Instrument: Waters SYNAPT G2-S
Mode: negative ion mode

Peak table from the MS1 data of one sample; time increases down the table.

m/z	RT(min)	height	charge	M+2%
793.355	4.33	1.5e3	-	-
521.106	4.33	1.1e3	-	-
350.997	4.33	5.9e2	-	-
515.140	4.33	5.6e2	-	-
332.117	4.33	3.5e2	-	-
127.113	4.33	3.1e2	-	-
254.139	4.35	2.6e3	1	-
433.110	4.35	1.3e3	1	-
345.153	4.35	9.0e2	-	-
215.128	4.35	7.4e2	-	-
625.082	4.35	6.6e2	-	-
619.063	4.35	5.3e2	-	-
485.110	4.35	5.1e2	-	-
304.047	4.35	4.9e2	-	-
461.070	4.35	3.5e2	-	-
317.031	4.35	3.1e2	-	-
315.179	4.35	3.1e2	-	-
135.009	4.36	2.2e3	-	-
522.197	4.36	1.8e3	1	15
209.093	4.36	3.9e2	-	-
110.033	4.36	3.9e2	-	-
556.109	4.36	3.6e2	-	-
219.064	4.36	3.2e2	-	-
277.128	4.38	1.9e3	-	-
465.065	4.38	1.2e3	-	-
347.132	4.38	1.1e3	-	-
113.024	4.38	1.0e3	-	-
243.080	4.38	8.2e2	-	-
441.173	4.38	5.0e2	1	-
227.129	4.38	4.7e2	-	-
273.076	4.38	4.4e2	-	-
284.149	4.40	1.8e3	-	-
385.148	4.40	1.4e3	1	-
309.061	4.40	1.2e3	-	-
155.108	4.40	1.2e3	-	-
199.097	4.40	1.1e3	-	-
407.189	4.40	7.7e2	-	-
390.081	4.40	4.2e2	-	-
280.118	4.40	4.2e2	-	-
155.024	4.40	3.4e2	-	-
